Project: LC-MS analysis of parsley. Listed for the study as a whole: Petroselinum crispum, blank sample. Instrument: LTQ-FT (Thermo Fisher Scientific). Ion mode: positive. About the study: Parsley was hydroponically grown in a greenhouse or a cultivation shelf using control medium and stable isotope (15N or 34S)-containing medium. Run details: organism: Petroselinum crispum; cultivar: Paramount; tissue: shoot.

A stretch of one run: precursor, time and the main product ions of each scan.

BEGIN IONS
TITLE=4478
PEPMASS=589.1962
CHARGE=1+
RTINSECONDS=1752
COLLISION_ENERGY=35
581.516 28
578.134 18
572.346 41
569.130 26
558.174 19
514.377 17
476.480 29
442.822 29
414.291 34
413.460 100
381.350 16
361.365 19
356.198 24
187.205 23
END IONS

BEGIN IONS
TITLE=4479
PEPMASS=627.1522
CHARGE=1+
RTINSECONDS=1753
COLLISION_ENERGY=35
609.081 5
608.333 13
583.221 4
563.273 3
541.157 4
539.092 100
497.223 18
494.276 4
471.397 16
464.503 5
452.752 5
349.199 4
333.190 17
331.104 3
END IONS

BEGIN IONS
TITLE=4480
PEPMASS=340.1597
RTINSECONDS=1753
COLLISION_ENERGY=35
322.208 26
321.189 100
303.140 9
END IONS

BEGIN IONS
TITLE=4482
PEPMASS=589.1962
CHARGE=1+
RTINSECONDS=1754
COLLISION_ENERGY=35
580.829 25
573.375 19
572.357 100
569.264 30
554.334 25
532.875 20
522.482 28
457.274 26
456.212 21
428.107 22
414.146 48
413.290 39
354.411 18
256.236 30
END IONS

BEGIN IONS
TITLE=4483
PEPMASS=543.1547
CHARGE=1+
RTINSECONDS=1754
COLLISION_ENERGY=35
526.844 16
525.754 19
524.868 57
499.357 8
497.036 10
488.784 9
478.743 13
408.982 25
395.305 8
390.874 9
381.328 20
380.326 65
317.129 100
249.070 8
END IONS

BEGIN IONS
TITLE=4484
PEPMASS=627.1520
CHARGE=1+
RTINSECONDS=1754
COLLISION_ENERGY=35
579.806 5
539.136 100
509.865 4
497.273 22
496.543 3
479.395 3
471.269 18
465.192 5
349.093 11
333.077 7
316.213 4
289.105 4
END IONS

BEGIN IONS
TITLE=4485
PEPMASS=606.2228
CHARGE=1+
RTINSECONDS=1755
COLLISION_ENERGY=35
598.343 96
589.295 53
588.543 45
573.713 100
562.156 48
547.352 55
491.211 32
472.315 31
430.400 48
429.381 58
426.954 39
409.261 42
408.092 35
330.172 34
END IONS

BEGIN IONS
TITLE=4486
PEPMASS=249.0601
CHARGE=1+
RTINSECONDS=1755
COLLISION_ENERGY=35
231.011 100
220.948 11
213.041 5
207.199 4
205.061 5
203.182 11
193.049 9
188.234 4
174.923 6
173.045 6
167.965 4
144.960 6
126.956 31
108.999 7
END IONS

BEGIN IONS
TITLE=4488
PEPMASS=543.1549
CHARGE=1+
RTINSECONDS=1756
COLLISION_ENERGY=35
525.318 25
524.375 16
507.401 8
499.266 6
479.137 5
438.865 9
427.227 6
409.295 24
396.109 12
381.312 23
380.322 64
362.394 10
317.119 100
197.765 6
END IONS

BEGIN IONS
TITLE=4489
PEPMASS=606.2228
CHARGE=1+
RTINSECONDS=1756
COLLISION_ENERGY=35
595.368 57
589.318 100
561.543 38
556.448 84
545.383 33
534.107 34
492.358 39
489.315 70
473.429 38
444.370 84
443.176 47
429.838 43
395.471 50
374.308 51
END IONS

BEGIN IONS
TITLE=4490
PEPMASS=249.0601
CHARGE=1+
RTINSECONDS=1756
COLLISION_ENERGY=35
233.769 3
231.053 100
221.018 12
218.766 11
213.140 7
207.072 4
203.154 8
193.128 17
188.973 4
173.114 7
145.082 7
126.991 34
115.063 3
END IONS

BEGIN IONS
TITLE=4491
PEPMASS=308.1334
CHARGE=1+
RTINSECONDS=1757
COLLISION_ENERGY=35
145.992 100
128.008 10
110.034 4
100.051 5
END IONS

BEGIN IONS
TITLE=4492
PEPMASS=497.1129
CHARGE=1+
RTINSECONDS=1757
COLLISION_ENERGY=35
487.375 5
478.957 100
473.762 3
461.172 13
443.057 4
430.655 3
356.993 5
327.217 6
305.043 3
298.154 4
293.907 3
END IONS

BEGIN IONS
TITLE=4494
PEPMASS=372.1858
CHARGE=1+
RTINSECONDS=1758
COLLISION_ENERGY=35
354.654 64
336.085 4
294.867 100
258.747 31
222.792 15
192.919 4
114.886 8
END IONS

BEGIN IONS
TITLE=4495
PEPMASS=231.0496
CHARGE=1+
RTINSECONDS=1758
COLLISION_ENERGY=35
213.072 18
189.920 3
170.917 10
126.920 100
108.912 15
105.023 5
98.951 9
96.981 3
84.975 16
80.965 9
68.997 9
END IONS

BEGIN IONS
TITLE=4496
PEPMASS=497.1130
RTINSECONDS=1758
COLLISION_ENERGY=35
479.552 8
478.933 100
474.002 6
460.998 30
459.718 5
455.242 6
453.305 11
442.961 6
439.682 8
350.019 12
349.406 19
329.267 5
317.207 7
231.085 7
END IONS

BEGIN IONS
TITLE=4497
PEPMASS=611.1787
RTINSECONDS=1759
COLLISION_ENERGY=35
598.784 4
593.182 14
592.203 12
589.158 4
585.296 4
545.297 7
523.034 14
481.153 6
478.410 4
463.016 9
449.167 100
388.257 4
317.168 13
287.166 64
END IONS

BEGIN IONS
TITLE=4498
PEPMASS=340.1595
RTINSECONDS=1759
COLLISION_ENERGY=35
323.156 8
322.207 32
321.227 100
303.142 11
277.148 3
END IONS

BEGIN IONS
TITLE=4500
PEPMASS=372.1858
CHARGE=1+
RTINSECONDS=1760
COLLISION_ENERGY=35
363.216 4
355.148 18
294.894 100
258.724 34
222.765 17
192.897 3
163.027 4
114.951 7
END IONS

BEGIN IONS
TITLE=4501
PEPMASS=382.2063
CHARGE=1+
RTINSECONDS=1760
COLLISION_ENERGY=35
365.231 4
364.325 100
363.309 9
345.144 3
337.222 4
336.047 7
335.047 11
322.140 7
317.167 4
293.194 4
277.038 4
235.039 6
220.161 32
167.111 23
END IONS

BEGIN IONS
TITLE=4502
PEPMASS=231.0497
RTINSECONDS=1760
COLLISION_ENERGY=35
213.015 25
189.987 4
170.886 11
144.951 4
126.922 100
108.980 15
105.001 6
98.903 10
96.983 4
85.002 15
80.988 11
68.928 9
END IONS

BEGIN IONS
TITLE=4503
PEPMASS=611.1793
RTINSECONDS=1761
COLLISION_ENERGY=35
599.831 4
593.490 4
592.505 5
572.585 4
557.379 5
523.230 7
519.350 4
481.233 7
478.359 6
463.264 11
449.180 100
318.979 4
317.138 11
287.097 68
END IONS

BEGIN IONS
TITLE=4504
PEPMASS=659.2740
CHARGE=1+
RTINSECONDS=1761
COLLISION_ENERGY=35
641.555 57
638.393 27
613.057 55
595.447 16
594.738 15
592.753 33
577.143 100
510.968 42
497.178 39
433.525 17
412.131 24
411.258 20
365.164 35
361.975 19
END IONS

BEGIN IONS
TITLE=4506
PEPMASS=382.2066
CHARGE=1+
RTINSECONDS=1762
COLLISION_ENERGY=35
373.063 15
364.921 11
364.295 100
363.401 16
347.033 5
346.289 30
345.169 7
340.896 5
328.958 26
328.132 18
277.836 7
220.199 25
185.045 9
166.986 52
END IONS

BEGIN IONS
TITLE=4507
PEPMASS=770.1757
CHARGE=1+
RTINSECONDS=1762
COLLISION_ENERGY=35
752.226 12
695.226 17
641.214 100
572.251 4
566.204 41
554.156 5
308.208 5
END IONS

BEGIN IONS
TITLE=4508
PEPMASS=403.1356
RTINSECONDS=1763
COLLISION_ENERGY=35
394.191 22
386.953 46
385.180 100
384.362 78
357.066 39
343.215 38
340.247 52
328.830 27
322.314 23
314.236 23
298.104 22
241.116 21
240.112 38
239.135 25
END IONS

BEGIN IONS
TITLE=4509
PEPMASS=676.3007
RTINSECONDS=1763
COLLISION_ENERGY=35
657.652 39
653.830 34
643.553 18
642.766 100
632.183 16
594.496 12
583.749 24
570.269 20
568.459 25
528.774 32
527.363 13
525.284 21
514.829 24
301.192 17
END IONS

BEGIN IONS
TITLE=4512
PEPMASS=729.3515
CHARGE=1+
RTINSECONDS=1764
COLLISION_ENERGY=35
719.383 60
709.946 75
703.139 100
699.659 72
696.482 57
666.791 37
567.172 33
451.280 42
435.298 92
419.371 36
418.666 58
387.254 30
272.107 52
220.136 30
END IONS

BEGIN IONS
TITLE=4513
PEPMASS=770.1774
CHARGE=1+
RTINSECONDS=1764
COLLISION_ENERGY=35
752.369 9
695.228 16
641.166 100
566.242 37
554.284 4
308.076 3
END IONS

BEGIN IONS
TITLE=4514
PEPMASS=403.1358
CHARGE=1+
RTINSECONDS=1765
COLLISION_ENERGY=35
394.955 22
393.994 52
385.222 100
379.232 37
359.168 78
357.016 22
343.885 21
336.676 46
328.399 44
315.040 27
312.768 22
289.155 23
240.212 30
239.180 31
END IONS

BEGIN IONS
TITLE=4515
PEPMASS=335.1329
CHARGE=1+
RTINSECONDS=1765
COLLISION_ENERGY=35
325.655 5
317.040 100
312.187 8
299.183 14
289.194 10
280.982 8
263.092 5
247.031 4
233.229 4
190.929 17
173.088 65
155.013 24
136.898 20
127.044 6
END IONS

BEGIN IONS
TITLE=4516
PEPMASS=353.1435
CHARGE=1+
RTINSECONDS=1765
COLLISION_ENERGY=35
343.766 16
336.000 27
334.999 100
325.380 7
317.277 18
308.191 22
298.675 7
293.061 7
271.935 9
263.166 8
248.964 11
156.057 7
155.024 11
144.955 7
END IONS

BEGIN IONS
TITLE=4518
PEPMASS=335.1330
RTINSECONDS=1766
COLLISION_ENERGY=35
326.227 5
317.046 100
299.185 20
289.026 19
288.291 4
281.168 5
267.886 3
249.015 4
245.117 4
232.982 4
191.042 28
172.941 80
155.042 38
136.982 14
END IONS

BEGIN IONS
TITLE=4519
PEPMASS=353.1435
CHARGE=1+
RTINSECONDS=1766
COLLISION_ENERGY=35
343.972 26
339.381 9
336.242 18
335.322 100
334.708 58
317.232 40
308.110 10
307.332 17
282.163 12
250.878 20
221.186 9
206.915 11
191.015 12
156.062 21
END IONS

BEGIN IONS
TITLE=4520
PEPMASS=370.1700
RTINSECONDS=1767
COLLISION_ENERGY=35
352.708 100
351.357 7
335.027 89
334.371 28
326.958 3
316.999 22
316.387 5
299.205 20
233.097 4
208.006 4
207.084 8
205.940 4
191.005 15
173.045 7
END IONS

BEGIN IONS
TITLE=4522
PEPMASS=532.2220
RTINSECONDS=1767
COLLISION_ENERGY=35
514.034 49
511.753 15
488.334 70
459.327 41
414.098 14
399.091 26
370.101 12
357.415 14
352.972 87
352.295 37
334.908 100
317.011 30
299.239 21
281.201 21
END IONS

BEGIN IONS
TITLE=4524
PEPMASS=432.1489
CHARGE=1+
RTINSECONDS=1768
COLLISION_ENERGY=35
423.261 6
414.177 31
413.344 21
396.010 8
300.229 100
295.112 15
284.186 16
282.120 19
270.053 37
264.107 10
259.163 6
246.168 10
180.140 8
138.029 47
END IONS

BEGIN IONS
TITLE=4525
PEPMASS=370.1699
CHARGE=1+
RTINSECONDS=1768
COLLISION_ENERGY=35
353.019 51
352.341 50
351.063 8
335.079 100
334.320 28
317.128 25
299.095 29
281.026 6
232.940 4
208.132 4
207.083 5
206.097 7
190.980 16
172.975 5
END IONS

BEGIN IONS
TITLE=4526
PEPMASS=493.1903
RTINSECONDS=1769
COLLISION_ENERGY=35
484.439 23
475.217 100
474.440 46
465.030 14
438.308 13
434.713 15
432.206 14
388.077 14
363.213 21
346.301 49
345.229 16
331.127 48
317.257 18
309.175 21
END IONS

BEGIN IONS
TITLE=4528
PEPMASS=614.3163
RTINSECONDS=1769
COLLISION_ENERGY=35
596.526 94
595.920 43
587.278 30
570.365 47
562.108 25
560.870 100
541.343 27
498.566 24
428.316 26
423.822 38
406.147 37
401.333 56
388.331 64
387.330 40
END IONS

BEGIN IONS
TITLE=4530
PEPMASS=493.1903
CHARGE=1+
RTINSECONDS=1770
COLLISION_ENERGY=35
484.370 10
483.684 21
475.120 100
474.126 21
457.034 19
447.138 14
439.150 17
434.425 10
418.687 11
367.784 19
346.186 27
331.161 48
317.153 13
291.970 10
END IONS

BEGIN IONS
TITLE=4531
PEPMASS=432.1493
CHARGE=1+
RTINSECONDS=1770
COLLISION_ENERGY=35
414.320 36
413.346 30
323.244 6
300.130 100
295.058 17
284.148 19
282.227 12
270.153 20
264.115 7
258.880 8
252.122 6
246.054 11
180.057 10
138.023 42
END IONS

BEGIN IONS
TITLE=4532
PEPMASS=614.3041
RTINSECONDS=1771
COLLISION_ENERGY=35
597.309 30
596.129 100
587.212 90
569.903 42
560.990 29
532.453 32
498.362 28
484.162 22
482.876 35
451.653 41
423.998 24
406.147 61
401.385 36
388.108 68
END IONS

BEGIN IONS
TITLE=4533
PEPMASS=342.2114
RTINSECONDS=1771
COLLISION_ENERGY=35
332.887 5
325.101 9
324.168 39
306.955 16
297.081 21
296.299 15
289.315 3
279.096 6
260.823 3
257.934 3
230.958 15
180.135 15
179.095 12
135.012 100
END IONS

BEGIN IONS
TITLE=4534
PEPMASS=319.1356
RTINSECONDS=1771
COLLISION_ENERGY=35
310.343 7
302.117 4
301.202 45
300.204 3
291.069 6
289.065 6
283.163 13
276.270 5
273.048 16
271.297 4
258.997 3
219.231 5
199.055 6
157.064 100
END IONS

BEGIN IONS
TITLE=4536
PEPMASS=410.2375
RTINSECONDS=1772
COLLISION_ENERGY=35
400.838 15
392.261 32
391.411 8
329.144 14
311.243 59
310.360 27
293.175 11
213.093 54
197.066 7
190.997 17
173.027 11
167.069 100
139.075 18
121.112 17
END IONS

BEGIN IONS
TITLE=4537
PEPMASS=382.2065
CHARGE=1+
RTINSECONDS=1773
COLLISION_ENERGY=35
373.940 24
365.308 67
364.333 100
347.396 29
346.318 33
339.282 7
330.239 11
328.788 17
312.172 28
310.310 18
281.305 7
252.244 12
168.101 32
167.019 39
END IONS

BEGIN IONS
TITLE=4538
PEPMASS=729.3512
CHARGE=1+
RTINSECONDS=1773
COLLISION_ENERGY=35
712.224 52
703.884 100
697.055 95
666.636 43
662.755 31
656.975 29
568.128 86
567.513 69
500.550 39
467.199 35
420.195 75
360.307 77
344.292 39
292.117 37
END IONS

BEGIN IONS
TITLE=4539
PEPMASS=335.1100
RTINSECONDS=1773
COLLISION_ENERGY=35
326.857 6
326.022 6
317.107 100
316.380 20
298.935 26
289.221 30
288.323 6
281.105 11
233.147 4
191.073 11
173.129 68
155.066 14
137.105 13
127.053 11
END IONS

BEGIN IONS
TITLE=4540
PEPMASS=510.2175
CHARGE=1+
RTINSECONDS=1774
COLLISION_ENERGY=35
497.261 26
493.262 16
492.194 100
464.369 12
463.655 25
456.286 14
450.230 61
420.277 20
354.333 15
348.330 21
334.122 25
330.943 15
226.914 11
222.136 12
END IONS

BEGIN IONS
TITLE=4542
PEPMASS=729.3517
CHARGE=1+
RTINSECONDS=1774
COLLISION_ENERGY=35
715.723 16
712.358 49
664.454 17
568.158 68
566.898 50
500.377 19
443.208 35
420.211 37
419.190 100
384.082 28
365.035 16
360.168 22
319.803 18
307.976 18
END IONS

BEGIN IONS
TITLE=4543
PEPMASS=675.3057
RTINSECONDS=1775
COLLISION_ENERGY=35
654.946 34
649.034 28
612.378 12
609.884 15
576.972 14
572.993 14
536.432 14
515.297 14
513.222 100
474.162 11
448.526 10
419.125 10
414.335 24
365.164 27
END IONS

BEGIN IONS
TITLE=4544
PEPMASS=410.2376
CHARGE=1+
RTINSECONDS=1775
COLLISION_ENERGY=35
400.903 6
392.285 21
364.274 6
328.847 10
311.147 63
310.225 27
213.083 44
190.934 13
184.870 6
172.981 14
166.928 100
149.062 9
139.027 16
121.102 11
END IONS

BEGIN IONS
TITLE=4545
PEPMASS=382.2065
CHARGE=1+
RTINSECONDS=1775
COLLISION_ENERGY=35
365.321 99
364.442 100
347.881 46
347.227 33
346.347 27
330.077 28
329.401 26
328.313 21
312.185 48
252.220 17
221.082 17
203.120 18
168.097 68
167.064 55
END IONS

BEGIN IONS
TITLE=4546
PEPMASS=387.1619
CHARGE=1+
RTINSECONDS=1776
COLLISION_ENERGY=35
369.223 5
245.023 100
END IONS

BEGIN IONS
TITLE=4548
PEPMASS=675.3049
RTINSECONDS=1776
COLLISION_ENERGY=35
657.208 40
643.207 38
639.331 11
599.155 11
552.250 14
536.847 19
532.582 9
527.281 9
513.086 100
497.319 10
374.249 21
365.168 33
321.314 9
301.302 11
END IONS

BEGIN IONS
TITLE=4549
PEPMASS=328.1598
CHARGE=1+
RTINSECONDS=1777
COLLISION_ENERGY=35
319.281 3
310.936 100
310.152 53
166.088 3
148.966 58
102.952 7
END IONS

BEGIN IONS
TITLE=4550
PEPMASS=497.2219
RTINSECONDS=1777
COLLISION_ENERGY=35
479.109 100
468.208 21
453.302 15
451.090 18
443.071 15
364.922 16
335.181 61
332.992 16
321.152 17
311.368 16
305.100 18
281.028 23
252.120 19
167.195 21
END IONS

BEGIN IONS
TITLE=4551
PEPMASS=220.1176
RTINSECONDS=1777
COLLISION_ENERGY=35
202.060 100
184.041 24
174.098 5
116.031 5
89.939 41
END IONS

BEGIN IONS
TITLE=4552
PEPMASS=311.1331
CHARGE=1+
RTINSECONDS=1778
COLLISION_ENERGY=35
294.022 10
293.141 47
275.087 8
246.888 14
245.125 9
233.177 9
191.126 9
172.967 12
167.059 100
149.049 36
139.108 51
124.998 11
123.091 11
121.116 17
END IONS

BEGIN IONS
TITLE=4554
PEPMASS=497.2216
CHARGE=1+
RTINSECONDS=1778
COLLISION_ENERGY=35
488.233 26
479.281 100
478.373 10
470.273 31
455.097 12
453.112 11
452.133 19
431.376 28
408.659 12
348.908 11
335.103 40
320.145 10
259.161 11
168.062 10
END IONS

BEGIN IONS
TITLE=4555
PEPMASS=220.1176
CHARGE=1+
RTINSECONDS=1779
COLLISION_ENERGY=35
202.028 100
184.101 29
173.991 5
115.972 5
89.933 42
END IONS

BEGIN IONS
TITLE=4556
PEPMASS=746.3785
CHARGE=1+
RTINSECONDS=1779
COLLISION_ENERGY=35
728.534 22
727.758 28
710.011 23
691.573 34
689.726 20
613.906 28
584.035 15
577.720 13
562.998 18
547.941 21
450.739 14
388.955 16
325.257 26
260.951 100
END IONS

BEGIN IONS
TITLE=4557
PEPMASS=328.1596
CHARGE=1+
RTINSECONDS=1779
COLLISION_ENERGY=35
310.766 100
166.157 4
148.893 40
103.005 6
END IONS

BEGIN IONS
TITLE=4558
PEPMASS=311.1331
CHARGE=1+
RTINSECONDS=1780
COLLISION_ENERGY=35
302.772 7
293.148 49
283.094 9
275.017 13
247.032 9
245.189 9
173.098 8
166.999 100
149.002 43
139.095 45
129.081 8
125.089 9
123.100 7
121.092 14
END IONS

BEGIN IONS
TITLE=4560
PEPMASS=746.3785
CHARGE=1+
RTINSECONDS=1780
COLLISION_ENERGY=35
729.426 23
728.328 55
714.265 26
702.676 44
700.115 30
680.378 24
658.572 56
584.369 53
564.546 20
502.780 28
490.271 34
324.720 24
261.044 100
257.023 22
END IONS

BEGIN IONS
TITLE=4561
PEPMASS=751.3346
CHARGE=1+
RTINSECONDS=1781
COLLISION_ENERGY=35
733.004 29
730.911 19
719.077 7
715.195 17
705.409 9
701.238 18
698.270 67
571.431 12
472.554 8
446.991 38
419.094 20
401.462 7
387.286 100
319.226 15
END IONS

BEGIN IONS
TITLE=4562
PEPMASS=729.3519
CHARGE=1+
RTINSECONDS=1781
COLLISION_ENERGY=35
713.499 52
611.211 22
590.981 18
584.140 15
583.506 18
578.952 37
569.263 100
568.309 23
548.727 53
522.359 20
421.232 65
419.354 26
366.143 24
359.123 31
END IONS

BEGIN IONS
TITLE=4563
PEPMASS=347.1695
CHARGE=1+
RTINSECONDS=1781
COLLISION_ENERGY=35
329.161 60
311.270 16
303.261 73
301.057 18
292.316 8
287.169 19
215.032 8
200.903 10
185.055 100
183.140 9
167.066 42
157.023 12
139.097 72
120.970 11
END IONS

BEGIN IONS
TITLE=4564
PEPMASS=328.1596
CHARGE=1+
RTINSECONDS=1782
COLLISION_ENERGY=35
311.988 21
311.093 80
292.962 15
283.211 8
281.166 9
252.948 15
250.888 11
190.922 19
173.069 10
167.083 100
149.142 12
139.071 11
127.011 14
121.118 8
END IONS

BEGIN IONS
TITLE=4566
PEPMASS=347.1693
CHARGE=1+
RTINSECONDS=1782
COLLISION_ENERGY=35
329.187 44
328.390 22
311.121 22
303.144 63
301.257 7
287.132 10
245.115 8
236.131 8
200.958 15
185.043 100
183.007 7
166.973 31
156.984 16
139.107 73
END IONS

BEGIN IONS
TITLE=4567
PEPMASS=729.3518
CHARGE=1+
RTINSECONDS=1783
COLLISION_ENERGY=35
713.307 61
679.220 40
665.358 18
658.050 72
641.339 26
626.679 21
611.186 36
598.983 20
569.177 100
567.348 26
421.217 100
420.283 25
419.092 63
320.994 22
END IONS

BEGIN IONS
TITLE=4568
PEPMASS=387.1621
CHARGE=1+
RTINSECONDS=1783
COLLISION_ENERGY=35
369.161 4
245.058 100
224.090 5
END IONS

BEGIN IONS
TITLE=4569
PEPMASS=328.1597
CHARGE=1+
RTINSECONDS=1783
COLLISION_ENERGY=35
311.945 22
311.096 68
292.965 11
252.987 17
250.879 8
203.143 9
190.990 23
173.051 13
167.069 100
153.103 7
151.139 8
149.084 16
139.183 9
127.051 8
END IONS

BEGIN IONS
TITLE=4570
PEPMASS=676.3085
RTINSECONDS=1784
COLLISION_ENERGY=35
658.551 100
631.961 34
598.133 19
561.332 23
544.175 30
538.194 25
521.357 25
514.147 30
439.156 17
413.800 18
406.166 24
376.060 21
366.142 21
306.183 20
END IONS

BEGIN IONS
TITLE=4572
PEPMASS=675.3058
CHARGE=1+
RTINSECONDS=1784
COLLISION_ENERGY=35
657.467 42
655.172 100
636.101 46
604.587 51
593.996 83
584.323 56
566.139 52
538.257 87
502.444 45
449.441 47
381.136 42
376.150 91
293.927 50
275.190 40
END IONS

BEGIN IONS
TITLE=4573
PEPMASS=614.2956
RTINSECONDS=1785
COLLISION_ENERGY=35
604.851 47
595.856 100
577.680 31
568.697 25
561.183 22
560.580 34
549.594 28
507.025 23
482.287 44
467.270 20
450.906 22
388.307 21
387.350 45
334.113 24
END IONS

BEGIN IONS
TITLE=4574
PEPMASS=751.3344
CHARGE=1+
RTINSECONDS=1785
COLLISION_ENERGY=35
733.434 42
723.111 13
654.159 24
649.340 16
638.026 18
635.378 26
619.153 24
586.583 19
575.602 16
447.184 100
429.366 13
387.209 52
369.158 16
327.232 14
END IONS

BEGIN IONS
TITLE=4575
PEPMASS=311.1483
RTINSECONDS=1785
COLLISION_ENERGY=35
294.068 11
293.157 53
283.156 13
275.169 15
246.945 26
245.073 12
190.958 11
173.110 10
167.043 100
149.068 37
139.134 61
124.983 10
123.116 9
121.031 15
END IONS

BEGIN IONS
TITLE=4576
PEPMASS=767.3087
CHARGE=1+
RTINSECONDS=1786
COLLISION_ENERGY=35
749.147 27
687.358 70
668.084 22
654.663 35
635.175 31
629.186 34
621.775 24
573.124 21
549.300 27
497.096 21
466.535 25
463.108 70
343.069 20
334.995 100
END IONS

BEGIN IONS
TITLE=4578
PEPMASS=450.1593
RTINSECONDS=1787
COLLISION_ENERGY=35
440.988 46
435.012 30
433.299 48
432.320 100
431.384 73
404.033 33
403.179 39
319.194 76
318.020 26
311.983 40
300.818 65
294.202 33
288.177 72
270.091 50
END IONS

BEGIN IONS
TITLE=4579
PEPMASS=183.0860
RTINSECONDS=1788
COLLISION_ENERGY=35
165.047 100
155.057 4
147.027 56
141.887 27
128.991 9
END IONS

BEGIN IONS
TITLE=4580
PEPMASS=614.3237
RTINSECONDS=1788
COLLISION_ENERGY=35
597.373 15
596.448 100
595.486 73
593.812 12
587.027 51
578.522 16
482.237 17
455.429 11
452.064 30
441.391 15
407.355 13
388.204 30
387.191 61
325.060 16
END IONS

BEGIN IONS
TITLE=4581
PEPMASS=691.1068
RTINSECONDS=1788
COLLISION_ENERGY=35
673.256 26
672.191 99
613.451 100
593.057 19
575.324 30
551.975 45
528.357 19
525.361 32
511.536 21
486.496 28
389.203 20
375.334 45
371.899 22
258.100 30
END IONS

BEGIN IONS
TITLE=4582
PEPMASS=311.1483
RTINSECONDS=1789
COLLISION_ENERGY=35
294.183 10
293.203 64
283.230 11
275.182 11
246.951 20
245.115 9
232.987 6
173.055 11
167.000 100
148.983 34
139.110 33
124.993 11
123.049 9
121.091 14
END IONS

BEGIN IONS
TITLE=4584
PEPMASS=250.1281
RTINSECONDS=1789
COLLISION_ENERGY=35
232.043 7
208.996 5
136.007 37
88.008 100
END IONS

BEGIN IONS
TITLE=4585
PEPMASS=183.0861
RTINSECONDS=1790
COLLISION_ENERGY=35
164.975 100
147.033 63
141.913 33
129.048 10
68.944 5
END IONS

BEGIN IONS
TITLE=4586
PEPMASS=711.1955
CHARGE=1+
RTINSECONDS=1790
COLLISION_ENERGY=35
693.299 100
692.351 75
665.880 65
578.199 43
549.245 52
526.850 43
524.535 42
475.059 51
468.567 40
455.914 41
429.037 40
318.104 38
300.341 40
276.010 75
END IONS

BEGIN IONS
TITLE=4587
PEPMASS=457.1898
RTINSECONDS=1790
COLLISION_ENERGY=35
439.176 85
438.177 22
422.240 11
421.392 14
413.395 20
327.253 8
326.167 10
325.130 32
319.051 9
294.071 9
289.011 100
245.119 7
229.086 31
162.940 15
END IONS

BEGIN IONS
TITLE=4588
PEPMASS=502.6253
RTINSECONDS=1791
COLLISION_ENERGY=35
485.100 23
484.299 100
466.264 17
461.951 15
440.404 11
436.783 8
387.452 14
370.257 8
366.197 11
338.822 19
321.251 12
318.356 9
269.889 10
248.930 16
END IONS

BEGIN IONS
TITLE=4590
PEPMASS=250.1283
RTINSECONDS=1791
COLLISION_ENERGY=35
232.195 6
209.059 3
135.987 35
88.001 100
END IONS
